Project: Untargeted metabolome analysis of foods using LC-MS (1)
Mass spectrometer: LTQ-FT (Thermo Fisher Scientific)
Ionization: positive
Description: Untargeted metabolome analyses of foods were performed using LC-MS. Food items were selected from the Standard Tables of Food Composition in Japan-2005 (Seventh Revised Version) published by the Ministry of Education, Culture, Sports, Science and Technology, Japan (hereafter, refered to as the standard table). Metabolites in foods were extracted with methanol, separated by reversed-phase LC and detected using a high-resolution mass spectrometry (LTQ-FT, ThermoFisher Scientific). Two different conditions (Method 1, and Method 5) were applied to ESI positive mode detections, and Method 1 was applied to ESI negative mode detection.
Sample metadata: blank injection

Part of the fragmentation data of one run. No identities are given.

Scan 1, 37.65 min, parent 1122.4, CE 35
766.1:10 778.4:10 790.2:23 790.9:15 869.7:13 878.3:25 890.1:28 990.2:100 991.3:20 1122.1:44

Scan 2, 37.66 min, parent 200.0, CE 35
68.6:5 96.1:3 108.0:10 111.0:7 121.1:9 122.1:3 158.9:100 182.2:19

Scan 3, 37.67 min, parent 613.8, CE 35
174.6:39 309.2:75 322.0:38 392.5:40 399.4:43 508.2:65 558.7:63 577.6:88 586.9:50 595.7:100

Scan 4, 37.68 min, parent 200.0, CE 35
69.9:5 72.0:5 106.2:4 108.0:7 114.0:3 125.9:6 158.9:100 161.9:6 182.1:12 183.3:5

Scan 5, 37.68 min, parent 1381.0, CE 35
389.2:20 1242.2:24 1276.3:15 1351.4:100

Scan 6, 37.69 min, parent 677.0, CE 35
375.5:8 381.5:12 611.4:100 641.0:43

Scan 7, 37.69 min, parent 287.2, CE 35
66.4:25 112.3:12 199.2:18 223.1:6 259.2:10 269.3:100

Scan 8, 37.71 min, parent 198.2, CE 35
79.1:20 81.0:42 82.9:31 95.0:43 97.0:100 107.0:49 110.8:21 121.1:86 156.2:21 180.1:63

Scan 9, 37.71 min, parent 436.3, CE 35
366.1:2 391.1:100 395.3:15 418.7:4

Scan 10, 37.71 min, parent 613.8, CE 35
266.4:100

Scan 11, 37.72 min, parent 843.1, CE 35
299.6:3 332.8:7 387.0:8 670.1:29 759.5:17 780.2:18 800.7:7 829.2:100

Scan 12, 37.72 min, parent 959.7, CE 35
509.5:44 912.9:25 941.9:100
